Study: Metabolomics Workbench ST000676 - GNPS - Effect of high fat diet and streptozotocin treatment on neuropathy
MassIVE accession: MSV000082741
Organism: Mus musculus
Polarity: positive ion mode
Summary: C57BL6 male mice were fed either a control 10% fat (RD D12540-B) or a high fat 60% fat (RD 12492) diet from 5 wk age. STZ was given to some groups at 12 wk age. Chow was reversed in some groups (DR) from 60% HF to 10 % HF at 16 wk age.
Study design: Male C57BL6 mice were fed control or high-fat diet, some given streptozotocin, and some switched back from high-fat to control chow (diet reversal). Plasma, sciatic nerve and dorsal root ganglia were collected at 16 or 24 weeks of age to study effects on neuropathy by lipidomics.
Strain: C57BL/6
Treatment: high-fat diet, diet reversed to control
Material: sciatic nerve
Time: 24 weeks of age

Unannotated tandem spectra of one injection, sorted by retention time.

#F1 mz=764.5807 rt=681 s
102.1281[8] 184.0772[1] 185.0706[1] 337.3412[1] 373.3139[1] 379.3925[1] 551.3262[1] 556.7248[1] 579.5162[2] 579.5378[7] 588.8394[1] 610.6489[2] 623.5096[5] 649.5117[1] 663.4338[1] 663.4749[1] 663.7142[1] 729.7607[1] 747.7761[2] 764.5745[100]

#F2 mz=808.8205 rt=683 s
184.0743[4] 264.2708[1] 417.3254[2] 505.3080[1] 535.4578[1] 537.4873[1] 549.4973[2] 551.5058[1] 620.7328[1] 628.6090[6] 646.5701[3] 646.6222[2] 686.7105[1] 721.5201[1] 749.5225[5] 758.8438[2] 773.6493[1] 786.8311[2] 786.8607[1] 790.6346[1] 791.6289[1] 808.8309[100]

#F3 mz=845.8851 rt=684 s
184.0740[5] 492.5172[1] 520.5389[1] 548.5775[12] 576.6035[1] 604.6230[1] 630.5898[1] 660.6040[6] 661.6324[2] 785.6833[1] 786.8405[1] 786.8806[1] 787.6033[1] 787.8458[16] 808.8253[1] 827.8625[1] 845.8820[100]

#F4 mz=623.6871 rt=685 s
300.3261[100] 301.3303[79]

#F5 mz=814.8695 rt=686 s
184.0726[10] 185.0783[2] 264.2626[1] 536.6089[3] 627.5350[1] 629.5485[1] 634.6064[1] 634.6476[2] 652.6511[1] 652.6904[1] 763.5132[1] 768.8375[2] 796.6659[4] 796.7015[1] 796.8490[1] 814.8708[100]

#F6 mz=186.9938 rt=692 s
54.9385[13] 60.0500[6] 88.0243[7] 104.9935[100] 123.0834[4] 127.1130[10] 127.9565[59] 145.0992[13] 145.9679[31] 151.0821[10] 151.1159[7] 169.0848[10] 169.9715[65] 170.0829[5] 186.9959[79]

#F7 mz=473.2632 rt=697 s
59.0625[23] 88.1180[8] 305.1221[1] 357.1339[3] 361.1720[6] 361.1974[11] 369.0072[3] 413.2686[32] 417.2522[1] 417.2655[6] 438.9380[6] 473.2617[100]

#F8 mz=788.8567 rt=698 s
184.0737[16] 339.2962[1] 520.5412[1] 603.5370[8] 690.6599[1] 788.8522[100]

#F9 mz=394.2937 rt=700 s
74.0987[3] 88.1154[2] 116.1435[100] 149.0229[12] 150.0266[12] 151.0284[18] 152.0328[7] 169.0406[3] 226.9978[6] 298.9169[3] 311.1421[3] 377.2586[7] 377.2887[2] 394.2969[42]

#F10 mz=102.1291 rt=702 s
57.0732[2] 58.0678[15] 60.0475[95] 60.0838[21] 74.0983[8] 84.0824[2] 102.1275[100]

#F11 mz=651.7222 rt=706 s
310.3461[2] 328.3568[100] 329.3611[86] 356.3909[12] 357.3914[14] 371.4060[3]

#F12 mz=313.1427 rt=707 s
81.0689[2] 91.0556[83] 102.1307[2] 105.0305[9] 121.0310[2] 149.0238[100] 161.1025[2] 187.0322[3] 205.0862[28] 211.1053[3] 212.0926[2] 228.0055[3] 239.0723[4] 245.2275[4] 252.9759[4] 253.0556[5] 269.0338[12] 271.9331[5] 296.1434[2] 296.1988[4] 313.1439[54]

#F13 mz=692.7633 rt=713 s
244.2633[2] 272.2956[1] 282.3147[7] 286.3095[2] 300.3253[1] 301.1410[5] 302.1443[3] 310.3440[1] 312.3626[1] 328.3596[1] 413.2667[12] 414.2713[17] 436.4889[1] 520.5823[1] 538.5917[1] 562.6187[1] 577.5185[14] 604.6719[1] 675.4924[1] 692.7640[100]

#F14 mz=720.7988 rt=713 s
184.0716[1] 254.2836[1] 256.2976[1] 272.2962[1] 421.2707[1] 579.5330[9] 605.5490[30] 720.7930[100]

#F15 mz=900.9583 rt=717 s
601.5178[2] 842.9050[100] 900.9601[69]

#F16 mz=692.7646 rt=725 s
282.3158[3] 286.3109[2] 300.3259[5] 301.1415[7] 302.1441[5] 310.3464[1] 328.3577[56] 356.3886[2] 370.4059[6] 412.4526[3] 413.2666[16] 414.2700[24] 454.4996[5] 496.5466[2] 538.5921[4] 577.5192[16] 692.7646[100]

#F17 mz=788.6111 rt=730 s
184.0726[13] 603.5350[19] 690.6561[1] 728.4839[1] 786.0831[1] 788.6104[100]

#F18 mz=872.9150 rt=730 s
184.0730[9] 687.6279[12] 826.9094[100] 854.9062[6]

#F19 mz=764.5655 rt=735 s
102.1283[7] 184.0711[1] 185.0777[1] 300.3266[3] 579.5317[9] 605.5410[1] 607.3892[1] 623.4747[1] 623.5046[3] 623.5254[1] 663.4406[1] 663.4608[1] 663.6212[1] 676.7387[1] 706.7784[3] 728.7700[1] 762.1240[1] 764.5746[100]

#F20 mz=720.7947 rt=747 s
272.2946[2] 300.3260[5] 310.3459[1] 314.3413[1] 328.3569[1] 338.3774[2] 340.3931[3] 356.3887[39] 398.4362[1] 482.5301[1] 579.5349[3] 605.5505[14] 720.7943[100]

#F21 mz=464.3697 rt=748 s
74.0979[52] 88.1127[4] 102.1300[2] 147.0698[1] 149.0243[3] 207.0296[1] 301.1417[2] 341.0188[1] 343.0168[7] 363.2062[1] 377.2489[1] 382.3008[1] 382.4162[1] 391.2815[1] 403.9829[2] 405.0801[1] 431.0803[4] 447.1113[4] 447.1351[2] 447.1829[3] 447.3408[3] 447.4345[1] 462.8646[2] 464.3733[100]
